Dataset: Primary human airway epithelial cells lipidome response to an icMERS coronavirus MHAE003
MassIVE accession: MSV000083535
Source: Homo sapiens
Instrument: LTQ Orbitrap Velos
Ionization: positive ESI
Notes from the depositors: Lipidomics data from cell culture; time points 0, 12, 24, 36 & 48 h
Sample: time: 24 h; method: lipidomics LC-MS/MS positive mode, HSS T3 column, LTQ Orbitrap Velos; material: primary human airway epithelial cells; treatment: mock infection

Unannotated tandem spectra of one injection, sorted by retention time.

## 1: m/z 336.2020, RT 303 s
318.340 | 100
273.215 | 32
319.325 | 32
301.272 | 19
99.085 | 14
113.124 | 11
101.139 | 8
291.364 | 7
278.305 | 7
245.123 | 6
276.324 | 5
251.305 | 3
263.139 | 3
320.055 | 2
221.178 | 2
140.141 | 2
237.259 | 2
227.260 | 2
223.178 | 2
304.284 | 2

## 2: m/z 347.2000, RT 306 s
329.360 | 100
302.328 | 33
315.265 | 32
270.287 | 30
284.310 | 27
304.362 | 21
330.396 | 18
312.342 | 13
305.362 | 13
287.330 | 12
316.917 | 12
174.128 | 11
283.277 | 11
123.150 | 10
271.290 | 10
229.208 | 9
102.108 | 9
275.317 | 8
300.298 | 7
217.237 | 7
219.266 | 7
99.111 | 6

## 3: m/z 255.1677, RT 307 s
237.219 | 100
195.194 | 62
138.118 | 37
123.136 | 24
222.183 | 22
166.145 | 13
209.263 | 11
223.159 | 11
74.066 | 9
199.168 | 7
181.222 | 7
240.232 | 6
239.289 | 6
197.202 | 5
179.216 | 5
165.157 | 3
97.116 | 3
213.224 | 3
196.226 | 3
210.213 | 2
121.137 | 2
198.234 | 2

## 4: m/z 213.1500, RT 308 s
195.251 | 100
153.172 | 45
138.136 | 18
155.174 | 13
196.131 | 13
138.998 | 11
168.200 | 9
177.225 | 8
149.158 | 8
157.134 | 7
169.098 | 6
127.114 | 5
137.172 | 5
97.136 | 5
181.021 | 4
143.011 | 3
183.119 | 3
113.064 | 3
140.177 | 3
109.013 | 2

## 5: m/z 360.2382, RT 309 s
297.324 | 100
315.327 | 97
343.341 | 22
325.257 | 21
239.167 | 21
125.126 | 17
279.307 | 16
139.105 | 14
257.229 | 13
261.214 | 8
271.304 | 7
181.112 | 5
185.220 | 4
165.209 | 4
135.152 | 4
326.189 | 4
159.124 | 3
153.062 | 3
146.108 | 3
283.327 | 3
341.787 | 3
127.052 | 2

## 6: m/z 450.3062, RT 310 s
432.400 | 100
387.366 | 77
405.398 | 67
123.126 | 55
369.365 | 50
415.352 | 28
329.320 | 24
353.380 | 22
433.408 | 22
137.146 | 17
181.189 | 17
157.186 | 16
141.105 | 15
113.130 | 15
215.141 | 13
125.021 | 12
153.025 | 12
390.306 | 12
111.079 | 12
155.161 | 11
97.102 | 11
295.309 | 11

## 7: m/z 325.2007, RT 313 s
307.359 | 100
293.362 | 46
193.160 | 25
136.972 | 20
267.314 | 20
138.172 | 19
179.197 | 18
183.177 | 12
139.118 | 10
123.033 | 10
167.215 | 10
121.145 | 8
207.239 | 7
209.268 | 6
135.098 | 5
223.173 | 5
113.102 | 5
294.291 | 5
193.995 | 4
197.240 | 4
241.269 | 4
224.235 | 4

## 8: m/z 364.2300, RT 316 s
346.365 | 100
113.078 | 72
319.313 | 72
301.309 | 38
347.390 | 36
283.319 | 35
227.100 | 25
123.131 | 20
95.088 | 18
109.131 | 13
245.214 | 12
171.011 | 12
121.144 | 10
332.396 | 8
267.319 | 8
185.223 | 7
271.190 | 7
153.175 | 7
262.188 | 7
101.128 | 7
126.977 | 7
210.261 | 6

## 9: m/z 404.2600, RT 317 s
341.242 | 100
359.288 | 41
386.370 | 40
387.295 | 27
330.283 | 18
169.109 | 13
223.073 | 13
307.302 | 11
323.357 | 11
183.200 | 10
195.203 | 10
369.145 | 9
157.076 | 8
153.144 | 8
301.251 | 7
241.196 | 7
283.235 | 7
255.215 | 6
111.123 | 6
155.120 | 6
197.142 | 6
177.150 | 6

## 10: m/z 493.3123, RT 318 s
435.367 | 100
475.450 | 84
399.368 | 31
430.449 | 24
417.457 | 23
461.438 | 23
476.508 | 20
419.425 | 18
269.332 | 17
329.238 | 15
412.378 | 14
448.472 | 13
361.342 | 12
405.462 | 12
380.465 | 11
457.518 | 11
436.403 | 11
345.268 | 11
195.237 | 10
387.476 | 10
429.484 | 10
301.335 | 10

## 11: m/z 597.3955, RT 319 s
521.410 | 100
503.398 | 66
215.105 | 27
273.247 | 25
539.608 | 21
579.546 | 17
485.498 | 13
181.140 | 11
255.318 | 8
565.464 | 6
239.239 | 6
123.114 | 6
561.433 | 5
329.301 | 5
430.500 | 4
580.532 | 4
313.290 | 4
487.516 | 4
469.491 | 4
291.214 | 4
502.233 | 4
137.150 | 4

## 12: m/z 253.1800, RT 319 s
151.073 | 100
183.099 | 61
253.177 | 19
195.101 | 10
113.060 | 9
196.169 | 8
235.133 | 7
123.080 | 6
221.151 | 5
235.169 | 4
193.122 | 4
138.128 | 3
236.201 | 2
98.097 | 2
139.112 | 2
125.096 | 2
175.112 | 2
139.073 | 2

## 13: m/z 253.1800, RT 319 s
235.237 | 100
183.156 | 77
221.206 | 22
195.149 | 17
217.211 | 7
123.118 | 7
151.098 | 7
207.263 | 6
193.177 | 6
196.219 | 5
211.197 | 4
180.203 | 4
189.206 | 3
181.167 | 3
153.158 | 3
113.091 | 2
175.167 | 2
179.171 | 2
177.214 | 2
139.085 | 2

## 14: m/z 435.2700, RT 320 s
143.118 | 100
221.151 | 56
233.150 | 43
293.183 | 31
98.984 | 18
281.182 | 16
195.098 | 14
151.073 | 13
123.080 | 8
228.750 | 7
155.116 | 7
169.141 | 6
92.998 | 6
134.999 | 5
336.187 | 5

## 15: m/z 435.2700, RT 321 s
417.328 | 100
403.309 | 90
281.263 | 72
390.407 | 61
265.291 | 57
377.411 | 41
293.148 | 38
365.368 | 36
253.243 | 36
372.334 | 34
400.453 | 25
371.383 | 24
322.808 | 19
418.475 | 19
143.165 | 19
183.218 | 19
361.390 | 18
325.194 | 18
375.225 | 17
405.397 | 15
227.243 | 15
255.279 | 15

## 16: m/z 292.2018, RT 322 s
221.272 | 100
209.218 | 24
222.276 | 23
247.251 | 6
234.254 | 5
210.117 | 5
250.300 | 4
233.102 | 4
232.128 | 3
246.278 | 3
257.232 | 3
227.998 | 3
218.223 | 3
131.169 | 3
192.213 | 3

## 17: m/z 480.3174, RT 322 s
405.318 | 100
423.423 | 60
463.441 | 15
387.363 | 10
422.795 | 7
462.518 | 6
215.270 | 6
369.375 | 5
123.152 | 5
421.462 | 5
273.220 | 3
291.062 | 3
400.387 | 3
407.376 | 3
139.089 | 3
418.445 | 3
229.270 | 3
393.357 | 3
464.461 | 2
137.159 | 2
349.403 | 2
424.504 | 2

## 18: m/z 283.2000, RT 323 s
265.299 | 100
251.278 | 21
237.218 | 12
247.279 | 9
223.182 | 9
119.090 | 7
225.260 | 7
207.162 | 6
140.182 | 4
266.251 | 3
169.153 | 3
137.158 | 3
205.256 | 3
195.137 | 3
111.081 | 3
147.068 | 3
185.103 | 2
177.161 | 2
241.301 | 2
229.252 | 2
197.212 | 2

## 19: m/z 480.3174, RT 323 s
462.465 | 100
399.345 | 95
417.284 | 94
365.376 | 93
435.212 | 36
422.516 | 32
383.395 | 26
113.084 | 24
123.158 | 22
445.424 | 22
461.507 | 21
463.498 | 20
406.386 | 19
155.132 | 18
157.180 | 16
448.411 | 15
404.476 | 14
121.090 | 13
471.533 | 11
141.097 | 11
444.517 | 10
420.473 | 10

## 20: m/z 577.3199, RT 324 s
503.476 | 100
311.316 | 51
445.414 | 49
371.350 | 48
253.224 | 48
385.361 | 42
313.274 | 28
255.213 | 27
369.386 | 26
429.413 | 23
325.332 | 21
559.570 | 21
545.453 | 20
195.212 | 19
517.463 | 18
443.426 | 17
239.243 | 15
297.286 | 14
181.147 | 13
197.182 | 11
485.409 | 9
558.599 | 8

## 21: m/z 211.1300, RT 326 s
193.228 | 100
147.190 | 28
175.192 | 13
169.098 | 9
194.198 | 7
153.179 | 6
137.133 | 5
139.161 | 5

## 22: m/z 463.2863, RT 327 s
401.358 | 100
383.273 | 64
447.327 | 46
419.405 | 45
446.450 | 43
367.364 | 14
406.471 | 14
400.731 | 13
283.224 | 13
432.397 | 11
343.330 | 10
251.297 | 10
213.141 | 9
455.915 | 8
429.389 | 8
390.371 | 8
404.458 | 8
169.192 | 7
157.162 | 7
139.092 | 6
365.373 | 6
181.088 | 6

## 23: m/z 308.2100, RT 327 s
290.175 | 100
290.233 | 20
289.228 | 16
99.092 | 13
138.092 | 11
180.100 | 11
248.164 | 8
140.106 | 8
123.080 | 7
164.107 | 6
106.919 | 6
113.060 | 4
250.145 | 4
149.059 | 4
109.924 | 4
146.969 | 4

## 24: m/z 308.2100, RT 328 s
250.303 | 100
245.920 | 34
231.054 | 33
164.141 | 31
209.085 | 25
281.324 | 24
240.727 | 24
154.182 | 23
219.219 | 22
174.200 | 22
179.232 | 21
210.897 | 17
272.154 | 15
113.105 | 14
194.141 | 13
230.212 | 12
178.170 | 12
231.758 | 11
260.103 | 10
207.211 | 8
212.835 | 8
152.080 | 8

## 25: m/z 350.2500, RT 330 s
332.376 | 100
292.335 | 70
287.240 | 33
333.284 | 18
113.136 | 10
314.272 | 6
315.380 | 6
266.322 | 6
293.291 | 6
304.334 | 6
186.175 | 4
169.197 | 4
220.247 | 4
97.083 | 4
306.370 | 3
157.173 | 3
187.214 | 3
335.346 | 3
334.157 | 3
143.057 | 3
249.294 | 3
139.044 | 3

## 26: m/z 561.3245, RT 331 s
487.430 | 100
369.321 | 78
311.252 | 71
253.202 | 52
427.377 | 51
429.355 | 34
441.379 | 32
501.457 | 23
195.153 | 21
297.244 | 17
543.456 | 16
423.379 | 14
355.303 | 14
239.199 | 12
255.232 | 12
529.520 | 12
383.314 | 11
371.342 | 10
313.193 | 8
544.505 | 7
181.099 | 7
351.294 | 7

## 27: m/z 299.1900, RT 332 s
281.219 | 100
253.194 | 34
263.220 | 18
267.281 | 16
169.168 | 16
211.215 | 9
265.240 | 9
138.151 | 8
199.156 | 7
282.165 | 7
254.272 | 6
239.277 | 6
155.142 | 5
171.143 | 5
183.196 | 4
226.240 | 4
225.250 | 4
193.190 | 3
235.256 | 3
167.209 | 2
123.036 | 2
187.057 | 2

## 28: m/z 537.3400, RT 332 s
299.062 | 100
300.062 | 93
416.037 | 77
149.045 | 55
281.051 | 53
282.051 | 52
415.037 | 22
167.056 | 19
360.029 | 18
504.109 | 15
345.977 | 14
150.044 | 12
342.018 | 11
223.064 | 10
221.084 | 9
344.979 | 9
123.081 | 8
359.029 | 8
97.065 | 8
99.044 | 7
168.053 | 7
115.075 | 7

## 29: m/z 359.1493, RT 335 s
251.169 | 100
267.157 | 56
341.259 | 49
249.144 | 38
127.069 | 28
91.084 | 19
145.102 | 17
219.121 | 10
231.128 | 9
97.078 | 9
251.869 | 8
105.067 | 4
201.082 | 4
109.052 | 4
123.152 | 3
189.142 | 3
195.138 | 3
268.076 | 3
342.300 | 3
237.154 | 2
314.302 | 2

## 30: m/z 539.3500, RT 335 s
463.436 | 100
445.336 | 52
481.452 | 44
215.125 | 31
521.447 | 23
522.324 | 21
462.745 | 13
123.104 | 12
181.176 | 11
506.223 | 8
427.452 | 7
429.334 | 6
411.466 | 6
480.678 | 6
479.513 | 5
137.156 | 4
507.484 | 4
273.226 | 4
409.412 | 4
255.194 | 4
197.142 | 4
451.444 | 3

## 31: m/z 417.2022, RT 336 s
399.363 | 100
372.317 | 56
371.363 | 54
353.415 | 40
329.333 | 30
398.477 | 29
400.411 | 20
385.447 | 17
381.361 | 15
343.368 | 14
255.289 | 14
335.387 | 13
122.991 | 13
357.385 | 12
281.305 | 12
384.458 | 12
169.215 | 11
195.202 | 11
297.211 | 11
269.339 | 11
382.360 | 11
387.411 | 10

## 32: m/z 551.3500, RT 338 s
533.617 | 100
493.542 | 73
475.490 | 50
495.447 | 46
519.576 | 42
457.251 | 40
439.263 | 30
491.477 | 21
524.111 | 20
534.497 | 20
532.614 | 18
487.432 | 17
518.570 | 14
285.321 | 14
419.381 | 14
488.424 | 13
423.490 | 12
365.403 | 12
403.457 | 12
405.492 | 12
492.761 | 12
211.156 | 12

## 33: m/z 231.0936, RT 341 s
213.181 | 100
203.173 | 91
214.131 | 81
175.155 | 71
189.158 | 54
185.135 | 38
171.218 | 31
212.194 | 17
201.229 | 9
189.942 | 9
147.112 | 8
138.148 | 7
159.152 | 6
149.111 | 6
214.752 | 6
111.148 | 6
139.126 | 6
202.077 | 5
141.178 | 5
115.156 | 5
197.238 | 5
183.191 | 4

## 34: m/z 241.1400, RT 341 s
223.192 | 100
111.152 | 23
223.996 | 18
205.212 | 10
183.186 | 8
199.111 | 6
225.175 | 2
113.095 | 2

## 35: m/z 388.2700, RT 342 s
325.236 | 100
371.290 | 49
343.296 | 33
370.333 | 26
353.288 | 17
314.308 | 17
225.192 | 13
307.259 | 10
285.250 | 10
291.271 | 9
207.116 | 9
123.064 | 8
356.359 | 6
157.025 | 6
113.071 | 6
265.299 | 6
137.158 | 6
269.267 | 6
328.330 | 5
167.166 | 4
197.209 | 4
179.132 | 4

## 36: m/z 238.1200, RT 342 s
156.195 | 100
220.248 | 32
180.137 | 18
219.225 | 15
178.189 | 15
221.173 | 8
139.142 | 5
138.176 | 5
181.105 | 4
196.223 | 4

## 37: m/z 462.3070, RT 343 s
405.498 | 100
446.355 | 89
445.532 | 77
431.440 | 35
387.413 | 26
400.469 | 19
376.424 | 16
433.445 | 16
403.459 | 12
418.320 | 12
404.864 | 11
123.155 | 9
389.452 | 8
215.268 | 8
388.445 | 7
417.319 | 7
125.083 | 6
428.516 | 6
406.238 | 6
305.242 | 6
427.502 | 6
339.813 | 5

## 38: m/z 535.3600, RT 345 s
503.423 | 100
459.378 | 64
517.485 | 57
441.248 | 42
229.185 | 42
309.252 | 42
461.393 | 38
477.332 | 36
211.138 | 33
215.084 | 29
251.245 | 27
213.150 | 25
255.215 | 25
329.258 | 23
423.335 | 21
269.260 | 19
516.813 | 17
407.361 | 17
389.315 | 16
501.545 | 15
123.100 | 15
327.260 | 14

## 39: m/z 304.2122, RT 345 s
277.182 | 100
286.175 | 89
113.060 | 81
132.101 | 76
221.128 | 74
286.146 | 66
97.064 | 65
123.117 | 41
137.095 | 39
123.080 | 38
116.090 | 36
196.051 | 35
256.839 | 34
119.899 | 34
210.021 | 33
208.120 | 33

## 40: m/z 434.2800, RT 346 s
416.435 | 100
389.330 | 93
371.431 | 77
404.375 | 43
335.375 | 42
417.365 | 42
399.439 | 38
390.342 | 38
353.249 | 37
402.345 | 36
334.390 | 30
123.069 | 29
337.296 | 20
357.309 | 19
376.452 | 18
155.159 | 18
195.222 | 16
169.142 | 16
355.318 | 16
346.206 | 16
374.391 | 14
398.350 | 13

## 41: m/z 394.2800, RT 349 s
376.450 | 100
377.405 | 38
297.315 | 22
331.324 | 16
99.135 | 14
123.130 | 12
358.416 | 11
125.131 | 10
143.150 | 8
140.996 | 6
171.176 | 6
115.067 | 5
313.344 | 5
334.390 | 4
121.093 | 4
139.137 | 4
157.124 | 3
181.183 | 3
293.332 | 3
335.397 | 3
330.383 | 3
343.237 | 2

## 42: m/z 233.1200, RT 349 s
187.112 | 100
233.116 | 95
215.107 | 52
149.060 | 19
205.122 | 18
111.044 | 10
191.107 | 9
135.080 | 6
205.086 | 4
191.143 | 4
159.080 | 4
175.076 | 4
173.096 | 4
215.144 | 4
219.065 | 4
161.096 | 4
177.091 | 4
203.107 | 3
175.112 | 3
173.133 | 3
137.096 | 3
123.080 | 3

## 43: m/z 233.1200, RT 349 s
187.214 | 100
215.213 | 50
205.240 | 17
191.197 | 6
173.213 | 4
175.203 | 3
111.111 | 3
216.260 | 3

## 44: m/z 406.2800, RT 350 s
361.269 | 100
304.247 | 99
388.455 | 56
360.271 | 52
343.281 | 47
389.412 | 31
332.337 | 18
293.361 | 11
113.143 | 10
342.325 | 10
157.144 | 9
359.300 | 9
348.397 | 8
371.406 | 8
374.365 | 6
97.127 | 6
155.055 | 6
125.145 | 5
309.312 | 5
169.206 | 5
329.366 | 5
318.396 | 5

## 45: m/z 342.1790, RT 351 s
297.328 | 100
325.284 | 85
324.361 | 71
279.199 | 43
307.334 | 21
310.329 | 15
282.331 | 13
250.267 | 10
270.315 | 9
220.179 | 8
225.234 | 8
258.238 | 8
284.347 | 7
308.299 | 7
140.160 | 7
92.106 | 7
280.314 | 6
226.267 | 6
268.298 | 6
242.108 | 5
200.173 | 5
165.181 | 5

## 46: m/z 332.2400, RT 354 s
169.208 | 100
258.303 | 37
287.331 | 34
315.286 | 29
113.102 | 29
151.106 | 27
297.265 | 8
169.994 | 6
125.139 | 4
300.357 | 4
286.326 | 4
163.099 | 3
115.148 | 3
185.216 | 3
127.117 | 2
259.074 | 2
137.165 | 2
296.368 | 2
313.733 | 2
183.213 | 2
195.234 | 2
133.089 | 2

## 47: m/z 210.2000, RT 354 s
138.151 | 100
192.185 | 22
150.146 | 4
154.044 | 2

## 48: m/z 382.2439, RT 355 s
364.349 | 100
337.293 | 92
365.294 | 25
336.307 | 24
155.191 | 18
350.285 | 14
322.282 | 9
319.300 | 9
265.269 | 7
308.376 | 7
324.279 | 6
335.376 | 6
363.380 | 6
281.297 | 5
307.286 | 5
233.266 | 5
294.346 | 5
266.249 | 4
231.261 | 4
337.946 | 4
227.231 | 4
252.302 | 3

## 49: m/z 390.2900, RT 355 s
327.247 | 100
372.355 | 68
373.322 | 41
293.294 | 36
345.320 | 33
209.184 | 17
169.164 | 16
359.277 | 13
292.279 | 13
99.112 | 12
330.384 | 12
355.267 | 10
287.303 | 10
195.224 | 9
123.080 | 9
269.218 | 9
227.147 | 8
139.151 | 8
113.053 | 7
316.390 | 6
260.300 | 6
111.136 | 6

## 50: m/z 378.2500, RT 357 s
360.228 | 100
292.202 | 42
239.198 | 21
140.144 | 20
266.209 | 11
332.235 | 7
277.155 | 6
265.213 | 6
262.120 | 4
294.188 | 3
303.187 | 3
318.182 | 2
276.172 | 2

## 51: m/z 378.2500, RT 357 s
292.341 | 100
360.397 | 91
361.328 | 68
99.113 | 8
333.267 | 7
293.178 | 6
343.155 | 4
346.378 | 4
157.122 | 4
240.091 | 4
332.290 | 3
318.395 | 2
319.733 | 2
276.282 | 2

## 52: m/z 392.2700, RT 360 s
292.295 | 100
329.296 | 86
374.407 | 61
289.334 | 18
375.461 | 17
347.371 | 15
290.361 | 14
295.268 | 13
293.341 | 12
113.119 | 11
307.297 | 10
157.174 | 8
350.368 | 6
99.085 | 6
171.208 | 6
341.320 | 5
334.402 | 5
313.221 | 4
141.111 | 4
357.415 | 4
125.138 | 4
111.103 | 3

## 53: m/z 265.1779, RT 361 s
247.242 | 100
233.253 | 59
195.251 | 24
137.177 | 13
219.258 | 12
234.241 | 11
237.240 | 10
248.033 | 9
119.086 | 8
129.144 | 7
123.043 | 5
125.160 | 4
177.186 | 4
193.084 | 3
151.200 | 3
159.172 | 2
248.975 | 2
209.228 | 2

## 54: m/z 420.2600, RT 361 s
375.410 | 100
402.441 | 35
374.411 | 27
403.445 | 25
357.274 | 15
341.350 | 13
362.413 | 11
385.432 | 6
346.339 | 6
376.454 | 5
111.079 | 5
257.313 | 5
344.390 | 4
157.120 | 4
169.119 | 3
99.112 | 3
343.321 | 3
350.395 | 3
155.152 | 2
400.890 | 2
109.134 | 2
361.435 | 2

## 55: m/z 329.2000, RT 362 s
311.385 | 100
297.314 | 35
253.080 | 24
269.256 | 23
228.264 | 23
255.267 | 23
123.138 | 18
213.253 | 15
256.305 | 14
312.205 | 9
97.093 | 9
293.340 | 9
271.281 | 8
241.279 | 8
273.318 | 8
287.309 | 7
301.272 | 7
227.282 | 6
179.210 | 6
201.251 | 6
217.235 | 6
272.286 | 5

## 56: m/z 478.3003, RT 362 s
461.507 | 100
392.456 | 50
447.455 | 46
421.444 | 37
391.415 | 31
403.449 | 29
415.359 | 29
366.447 | 25
460.545 | 25
160.200 | 20
419.447 | 16
434.478 | 16
433.374 | 16
416.423 | 15
142.142 | 15
320.351 | 13
462.554 | 12
367.330 | 11
253.300 | 11
420.482 | 9
123.161 | 6
375.386 | 6

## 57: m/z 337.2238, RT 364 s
320.321 | 100
292.304 | 43
319.326 | 24
253.274 | 5
279.292 | 3
293.070 | 3

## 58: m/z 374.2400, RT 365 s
311.280 | 100
291.255 | 81
356.355 | 73
357.307 | 59
329.343 | 53
355.401 | 17
290.307 | 16
339.310 | 15
318.313 | 12
289.302 | 10
271.339 | 10
342.301 | 10
253.272 | 9
300.353 | 9
293.285 | 9
123.153 | 8
338.176 | 8
314.327 | 8
183.137 | 7
273.316 | 7
269.288 | 7
157.193 | 7

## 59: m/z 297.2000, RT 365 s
279.345 | 100
265.304 | 80
196.203 | 39
237.301 | 19
253.310 | 14
261.327 | 14
223.278 | 10
251.275 | 10
280.336 | 7
169.194 | 6
209.168 | 5
102.134 | 5
227.246 | 5
266.212 | 5
165.196 | 4
196.892 | 4
238.249 | 4
183.082 | 3
199.229 | 3
140.155 | 2
235.295 | 2
233.269 | 2

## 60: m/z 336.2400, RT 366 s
252.134 | 100
318.182 | 13
136.052 | 9
308.197 | 6
151.049 | 3
207.112 | 2

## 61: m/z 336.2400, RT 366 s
318.334 | 100
252.207 | 48
308.346 | 20
273.243 | 8
319.201 | 5
252.946 | 5
136.089 | 2

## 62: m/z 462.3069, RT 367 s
445.336 | 100
444.427 | 56
399.342 | 54
417.469 | 23
381.306 | 18
365.309 | 15
388.464 | 12
430.450 | 10
123.131 | 10
427.458 | 7
383.412 | 6
167.206 | 6
157.093 | 6
181.084 | 6
164.991 | 6
359.355 | 6
255.298 | 6
416.722 | 5
329.399 | 5
332.312 | 5
211.212 | 5
385.389 | 4

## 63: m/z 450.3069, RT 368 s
392.402 | 100
432.431 | 75
387.366 | 56
405.357 | 42
391.474 | 39
123.072 | 25
369.363 | 24
433.406 | 14
386.441 | 14
415.395 | 13
353.429 | 12
390.380 | 10
418.413 | 9
441.790 | 9
335.375 | 9
329.348 | 9
431.526 | 9
157.152 | 9
155.194 | 8
292.349 | 7
334.330 | 7
113.121 | 7
